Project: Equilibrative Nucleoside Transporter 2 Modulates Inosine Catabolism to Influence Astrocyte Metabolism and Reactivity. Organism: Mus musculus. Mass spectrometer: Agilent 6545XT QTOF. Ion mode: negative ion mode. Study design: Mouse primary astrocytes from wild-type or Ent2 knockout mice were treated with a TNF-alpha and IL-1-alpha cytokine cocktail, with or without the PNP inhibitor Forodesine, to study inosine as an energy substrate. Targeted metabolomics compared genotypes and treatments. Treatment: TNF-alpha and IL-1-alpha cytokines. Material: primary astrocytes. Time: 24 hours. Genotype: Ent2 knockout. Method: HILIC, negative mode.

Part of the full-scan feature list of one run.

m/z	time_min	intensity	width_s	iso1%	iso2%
184.0	4.51	2.0e3	5	-	-
102.1	4.52	3.0e4	4	4	-
146.0	4.52	2.3e4	4	4	-
128.0	4.52	4.8e3	5	-	-
168.0	4.52	1.4e3	5	-	-
74.0	4.52	5.2e2	9	-	-
331.1	4.52	4.5e2	3	-	-
61.0	4.56	3.8e2	3	-	-
154.9	4.58	3.9e2	4	-	-
307.1	4.61	8.3e2	5	-	-
88.0	4.62	8.6e3	5	-	-
132.0	4.62	8.0e3	4	-	-
170.0	4.62	8.4e2	5	-	-
154.0	4.62	5.8e2	5	-	-
71.0	4.64	5.3e3	4	9	-
73.0	4.64	3.2e3	5	-	-
89.0	4.64	2.0e3	5	-	-
133.0	4.65	5.6e3	4	-	-
115.0	4.65	4.9e3	5	-	-
110.1	4.68	4.9e2	4	-	-
225.1	4.69	3.0e3	5	-	-
160.1	4.69	6.4e2	4	-	-
181.1	4.69	3.8e2	3	-	-
116.1	4.70	4.0e2	3	-	-
386.0	4.81	2.1e3	3	-	-
79.0	4.84	2.9e3	4	-	-
81.0	4.85	1.5e3	4	-	-
141.0	4.89	7.3e2	23	-	-
157.0	4.96	7.6e2	24	-	-
61.0	4.96	5.5e2	25	-	-
346.1	5.00	2.5e3	3	-	-
644.0	5.08	1.1e3	3	-	-
628.1	5.08	3.9e2	2	-	-
606.1	5.09	1.2e4	3	10	2
121.0	5.10	1.9e3	10	-	-
97.0	5.11	8.0e3	3	-	-
80.0	5.11	1.3e3	3	-	-
662.1	5.11	1.1e3	3	-	-
540.1	5.11	6.3e2	4	-	-
190.0	5.11	4.6e2	4	-	-
333.1	5.15	1.6e3	4	-	-
157.0	5.16	4.6e2	5	-	-
61.0	5.18	3.8e2	4	-	-
136.9	5.19	4.2e2	7	-	-
154.9	5.20	1.2e3	7	-	-
173.0	5.20	1.2e3	20	-	-
197.0	5.20	5.8e2	17	-	-
119.0	5.21	1.8e3	42	-	-
487.1	5.21	5.1e2	2	-	-
165.0	5.22	4.4e2	22	-	-
323.0	5.23	7.6e3	3	9	-
121.0	5.23	2.3e3	11	-	-
401.0	5.23	6.4e2	2	-	-
146.0	5.24	2.9e3	5	11	-
77.0	5.24	1.5e3	12	-	-
97.0	5.24	1.2e3	3	-	-
190.0	5.24	8.3e2	5	-	-
232.0	5.24	7.3e2	4	-	-
63.0	5.24	6.0e2	3	-	-
79.0	5.25	6.3e4	3	-	-
210.0	5.25	2.1e3	3	-	-
248.0	5.25	1.1e3	3	-	-
303.1	5.25	9.2e2	2	-	-
285.1	5.25	6.6e2	2	-	-
421.1	5.25	6.4e2	2	-	-
524.1	5.26	2.1e3	2	-	-
85.0	5.27	6.9e3	3	-	-
95.0	5.28	9.7e2	46	-	-
129.0	5.28	7.3e2	3	-	-
154.9	5.29	1.2e3	7	-	-
445.1	5.32	2.5e3	3	-	-
565.0	5.32	4.7e2	4	-	-
347.0	5.33	1.9e4	3	7	-
385.0	5.34	9.2e2	4	-	-
77.0	5.36	4.0e3	52	-	-
173.0	5.36	1.3e3	7	-	-
197.0	5.36	4.4e2	5	-	-
229.0	5.38	4.9e2	5	-	-
154.0	5.41	5.1e2	3	-	-
330.9	5.42	9.1e2	8	-	-
314.9	5.42	4.6e2	7	-	-
354.1	5.43	3.3e3	2	-	-
278.9	5.43	2.2e3	5	-	-
174.9	5.43	1.3e3	6	-	-
254.9	5.43	1.1e3	4	-	-
232.9	5.43	1.0e3	9	-	-
428.9	5.43	7.8e2	6	-	-
314.9	5.43	3.8e2	3	-	-
79.0	5.44	4.2e5	10	-	-
97.0	5.44	1.3e5	6	-	-
194.9	5.44	1.5e4	6	-	-
176.9	5.44	7.1e3	6	-	-
236.9	5.44	3.7e3	4	-	-
292.9	5.44	3.6e3	6	-	-
63.0	5.44	2.5e3	9	-	-
390.9	5.44	1.0e3	6	-	-
414.8	5.44	9.8e2	4	-	-
334.9	5.44	9.6e2	5	-	-
99.0	5.44	7.3e2	5	-	-
129.0	5.44	5.5e2	3	-	-
234.9	5.44	4.3e2	9	-	-
156.9	5.45	9.6e2	5	-	-
250.0	5.45	7.2e2	3	-	-
216.9	5.45	6.7e2	9	-	-
296.9	5.45	5.7e2	5	-	-
259.0	5.46	4.7e2	3	-	-
158.9	5.46	5.5e2	6	-	-
199.0	5.46	4.6e2	7	-	-
426.0	5.47	2.6e4	3	7	-
524.0	5.47	6.3e2	3	-	-
322.0	5.50	1.6e3	3	-	-
178.9	5.50	5.8e2	13	-	-
205.0	5.51	5.1e2	3	-	-
167.0	5.53	4.2e3	3	-	-
185.0	5.55	1.5e3	3	-	-
140.0	5.56	5.9e3	4	-	-
238.0	5.56	5.7e2	3	-	-
338.1	5.58	1.5e3	3	-	-
73.0	5.58	6.9e2	3	-	-
73.0	5.59	1.1e3	4	-	-
117.0	5.60	1.1e3	3	-	-
173.0	5.60	4.2e2	3	-	-
81.0	5.63	1.5e3	3	-	-
57.0	5.64	4.4e2	4	-	-
101.0	5.65	2.2e3	3	-	-
147.0	5.66	1.8e3	14	-	-
363.1	5.66	5.1e2	2	-	-
726.2	5.66	2.6e3	2	26	-
362.6	5.66	1.7e3	3	-	-
340.6	5.66	5.1e2	2	-	-
103.0	5.67	8.6e2	9	-	-
173.0	5.69	4.0e2	4	-	-
403.0	5.70	2.1e3	3	-	-
337.0	5.71	8.9e2	14	-	-
85.0	5.72	1.2e4	9	-	-
112.0	5.72	6.8e2	16	-	-
280.0	5.72	4.8e2	4	-	-
87.0	5.73	1.8e4	15	-	-
191.0	5.74	1.8e4	16	-	-
242.1	5.74	1.0e3	5	-	-
168.0	5.75	5.0e3	5	-	-
129.0	5.75	2.7e3	16	-	-
192.0	5.76	1.1e3	16	-	-
59.0	5.76	5.4e2	11	-	-
88.0	5.76	5.1e2	15	-	-
123.0	5.76	4.6e2	4	-	-
86.0	5.78	4.6e2	16	-	-
111.0	5.79	1.3e4	16	-	-
294.0	5.81	4.7e2	23	-	-
295.0	5.82	2.0e3	13	-	-
592.1	5.82	6.5e2	3	-	-
165.0	5.85	3.7e2	6	-	-
131.1	5.85	7.8e2	4	-	-
173.0	5.86	4.3e2	13	-	-
155.0	5.86	3.9e2	10	-	-
579.0	5.89	4.0e3	2	-	-
320.1	5.90	9.8e3	3	10	-
302.1	5.90	6.1e3	3	11	-
240.1	5.90	2.3e3	3	-	-
110.0	5.90	1.7e3	3	-	-
216.1	5.90	8.9e2	3	-	-
217.0	5.90	5.0e2	8	-	-
402.0	5.90	4.4e2	2	-	-
196.1	5.90	4.0e2	3	-	-
543.9	5.90	1.6e3	6	-	-
158.9	5.90	4.4e2	3	-	-
128.0	5.90	4.1e2	2	-	-
506.0	5.91	6.3e4	5	6	1
426.0	5.91	1.1e3	5	-	-
588.0	5.91	5.7e2	6	-	-
134.0	5.91	3.9e2	2	-	-
528.0	5.92	8.8e2	6	-	-
201.0	5.94	4.1e2	7	-	-
273.0	5.96	4.6e2	5	-	-
174.9	5.98	8.3e2	6	-	-
234.9	5.98	4.0e2	5	-	-
85.0	5.99	5.1e3	4	6	-
97.0	5.99	3.3e3	10	-	-
436.1	6.03	2.1e3	4	17	-
85.0	6.04	5.2e3	8	-	-
442.0	6.04	1.4e3	4	-	-
422.1	6.04	4.5e2	2	-	-
259.0	6.05	1.1e3	3	-	-
131.1	6.10	4.4e2	5	-	-
136.9	6.10	3.7e2	3	-	-
190.0	6.10	9.5e2	11	-	-
173.0	6.11	1.0e3	6	-	-
154.9	6.11	9.5e2	5	-	-
165.0	6.12	4.3e2	12	-	-
305.1	6.15	2.6e3	5	-	-
403.6	6.15	1.0e3	3	-	-
128.0	6.15	5.9e2	4	-	-
404.1	6.15	4.0e2	2	-	-
306.1	6.16	9.6e2	5	-	-
611.1	6.17	4.2e4	5	13	6
483.0	6.17	6.4e3	4	8	-
304.1	6.17	6.3e2	6	-	-
272.1	6.18	1.3e3	5	-	-
649.1	6.18	9.5e2	6	29	-
305.6	6.18	6.1e2	5	-	-
633.1	6.18	5.2e2	6	-	-
403.0	6.18	3.8e2	2	-	-
85.0	6.23	3.0e3	8	-	-
192.0	6.24	3.8e2	11	-	-
535.1	6.33	8.3e2	3	-	-
482.0	6.36	1.6e3	4	-	-
145.1	6.43	1.5e3	7	-	-
79.0	6.49	6.0e3	4	-	-
175.0	6.49	4.2e2	14	-	-
522.0	6.50	2.5e3	5	-	-
295.0	6.50	7.5e2	6	-	-
435.1	6.50	4.3e2	5	-	-
79.0	6.53	5.6e3	3	-	-
85.0	6.57	1.2e3	4	-	-
77.0	6.59	1.4e3	239	-	-
116.9	6.60	3.7e2	26	-	-
79.0	6.62	4.3e3	3	-	-
79.0	6.69	3.7e3	3	-	-
216.1	6.69	4.6e2	5	-	-
79.0	6.74	3.3e3	3	-	-
85.0	6.75	6.4e2	10	-	-
79.0	6.81	3.0e3	3	-	-
159.1	6.83	4.9e2	6	-	-
79.0	6.90	3.0e3	9	-	-
85.0	6.94	5.1e2	3	-	-
234.0	6.97	3.9e2	11	-	-
116.9	7.00	3.9e2	37	-	-
79.0	7.02	2.6e3	3	-	-
79.0	7.04	2.3e3	4	-	-
121.0	7.11	2.6e3	221	-	-
79.0	7.15	2.3e3	3	-	-
85.0	7.15	3.8e2	2	-	-
176.9	7.16	3.9e2	77	-	-
234.0	7.17	4.1e2	10	-	-
85.0	7.19	4.8e2	2	-	-
79.0	7.23	2.2e3	2	-	-
80.9	7.25	4.4e2	12	-	-
79.0	7.26	2.4e3	9	-	-
265.1	7.29	4.8e2	67	-	-
234.0	7.32	3.8e2	7	-	-
194.9	7.34	6.9e2	78	-	-
156.9	7.38	4.7e2	49	-	-
85.0	7.41	5.0e2	21	-	-
234.0	7.43	3.8e2	3	-	-
232.9	7.50	1.3e3	50	-	-
165.0	7.51	7.2e2	185	-	-
234.0	7.54	4.2e2	11	-	-
62.0	7.56	4.8e2	207	-	-
1239.9	7.59	4.4e2	3	-	-
1239.4	7.59	4.1e2	3	103	-
1239.6	7.60	5.1e2	4	-	-
234.0	7.69	4.8e2	18	-	-
85.0	7.73	5.3e2	7	-	-
167.0	7.74	4.2e2	37	-	-
79.0	7.75	1.6e3	8	-	-
79.0	7.82	1.6e3	12	-	-
234.0	7.95	3.8e2	16	-	-
79.0	8.08	1.4e3	12	-	-
87.0	8.10	9.9e2	84	-	-
85.0	8.11	5.5e2	66	-	-
234.0	8.14	4.9e2	24	-	-
83.0	8.24	3.8e2	11	-	-
258.9	8.28	4.0e2	28	-	-
79.0	8.40	1.2e3	13	-	-
197.0	8.42	1.8e3	126	-	-
233.9	8.42	6.0e2	196	-	-
191.0	8.49	1.0e3	77	-	-
111.0	8.52	6.4e2	75	-	-
156.9	8.63	6.4e2	225	-	-
80.9	8.65	3.8e2	11	-	-
417.1	8.66	3.7e2	17	-	-
435.1	8.70	1.0e3	35	-	-
164.0	8.70	6.2e2	23	-	-
234.9	8.71	3.7e2	3	-	-
79.0	8.78	1.0e3	4	-	-
79.0	8.84	8.8e2	3	-	-
179.0	8.86	5.1e2	248	-	-
77.0	8.89	1.0e4	322	-	-
173.0	8.89	1.0e4	238	-	-
136.9	8.89	2.2e3	242	-	-
683.3	8.89	1.2e3	18	-	-
175.0	8.91	7.3e2	132	-	-
154.9	8.93	7.9e3	238	-	-
119.0	8.93	2.9e3	360	-	-
174.0	8.93	9.4e2	236	-	-
79.0	8.95	9.3e2	8	-	-
197.0	8.96	2.1e3	36	-	-
176.9	9.01	4.6e2	210	-	-
155.9	9.03	8.0e2	219	-	-
416.1	9.17	4.0e2	11	-	-
79.0	9.23	1.0e3	11	-	-
97.0	9.23	4.4e2	30	-	-
78.0	9.29	7.5e2	250	-	-
79.0	9.36	9.1e2	2	-	-
79.0	9.39	9.4e2	2	-	-
463.1	9.42	3.9e2	9	-	-
477.7	9.43	4.0e2	15	-	-
95.0	9.46	2.2e3	351	-	-
197.0	9.53	1.8e3	104	-	-
167.0	9.54	4.9e2	180	-	-
477.7	9.58	4.0e2	10	-	-
79.0	9.60	9.7e2	12	-	-
234.9	9.75	4.1e2	31	-	-
120.0	9.77	3.8e2	8	-	-
79.0	9.82	1.1e3	11	-	-
396.9	9.91	3.9e2	27	-	-
456.0	9.91	3.8e2	4	-	-
79.0	10.01	9.6e2	9	-	-
469.1	10.03	4.7e2	15	-	-
463.1	10.11	5.0e2	13	-	-
79.0	10.12	8.1e2	5	-	-
66.0	10.14	4.0e2	8	-	-
79.0	10.17	8.5e2	9	-	-
484.1	10.17	4.1e2	41	-	-
467.0	10.18	4.4e2	27	-	-
265.1	10.25	9.6e2	175	-	-
120.0	10.30	4.6e2	7	-	-
79.0	10.33	8.0e2	7	-	-
79.0	10.40	8.6e2	6	-	-
85.0	10.50	4.1e2	19	-	-
120.0	10.50	4.1e2	5	-	-
463.4	10.50	3.9e2	6	-	-
234.9	10.52	3.8e2	24	-	-
79.0	10.55	7.1e2	7	-	-
120.0	10.55	4.8e2	7	-	-
463.1	10.56	4.0e2	12	-	-
79.0	10.58	8.5e2	6	-	-
232.9	10.59	2.4e3	237	-	-
194.9	10.60	8.2e2	232	-	-
396.9	10.65	4.4e2	48	-	-
237.6	10.68	4.0e2	4	-	-
120.0	10.70	3.7e2	6	-	-
79.0	10.72	7.7e2	7	-	-
467.0	10.76	5.1e2	35	-	-
544.4	10.76	3.9e2	26	-	-
463.1	10.76	3.8e2	12	-	-
120.0	10.78	3.7e2	7	-	-
79.0	10.81	8.0e2	7	-	-
79.0	10.91	7.6e2	17	-	-
120.0	10.91	4.2e2	6	-	-
85.0	10.93	3.8e2	19	-	-
463.0	10.95	4.9e2	7	-	-
120.0	11.00	3.9e2	9	-	-
463.0	11.06	4.4e2	6	-	-
121.0	11.08	2.2e3	124	-	-
463.0	11.11	6.1e2	5	-	-
466.9	11.12	5.3e2	36	-	-
79.0	11.13	8.0e2	8	-	-
120.0	11.16	4.4e2	8	-	-
463.0	11.21	5.1e2	8	-	-
455.9	11.21	4.8e2	40	-	-
234.9	11.21	4.0e2	16	-	-
79.0	11.23	8.0e2	6	-	-
80.9	11.23	4.0e2	15	-	-
478.4	11.29	3.9e2	3	-	-
79.0	11.30	7.8e2	8	-	-
257.0	11.30	6.8e2	175	-	-
489.1	11.30	4.5e2	58	-	-
396.9	11.31	5.3e2	5	-	-
312.0	11.31	4.3e2	9	-	-
66.0	11.31	3.7e2	24	-	-
463.1	11.31	5.9e2	5	-	-
120.0	11.31	4.9e2	2	-	-
544.1	11.31	3.7e2	12	-	-
456.3	11.34	4.1e2	18	-	-
471.3	11.34	3.9e2	15	-	-
347.1	11.35	4.8e2	13	-	-
233.0	11.35	4.2e2	66	-	-
282.7	11.35	3.7e2	17	-	-
197.0	11.36	1.5e3	42	-	-
292.9	11.36	8.8e2	105	-	-
382.1	11.37	4.1e2	12	-	-
258.9	11.38	6.7e2	108	-	-
463.1	11.38	5.4e2	5	-	-
451.5	11.38	3.9e2	22	-	-
120.0	11.39	7.3e2	3	-	-
337.9	11.40	4.7e2	25	-	-
550.1	11.40	4.4e2	43	-	-
467.4	11.41	4.0e2	4	-	-
164.0	11.41	1.6e3	63	-	-
234.0	11.41	6.6e2	46	-	-
260.1	11.41	6.2e2	35	-	-
335.9	11.41	4.6e2	29	-	-
483.4	11.42	8.8e2	62	-	-
163.1	11.42	4.4e2	29	-	-
544.4	11.43	6.3e2	45	-	-
360.9	11.44	4.0e2	21	-	-
336.9	11.45	1.7e3	25	-	-
251.0	11.45	4.1e2	31	-	-
120.0	11.46	5.9e2	10	-	-
237.6	11.46	4.1e2	42	-	-
469.4	11.46	4.0e2	16	-	-
281.1	11.46	3.9e2	36	-	-
616.6	11.46	3.7e2	9	-	-
301.0	11.47	6.0e2	24	-	-
312.0	11.47	4.2e2	10	-	-
404.1	11.47	3.9e2	38	-	-
79.0	11.48	7.1e2	11	-	-
466.9	11.48	6.2e2	23	-	-
463.1	11.50	5.9e2	5	-	-
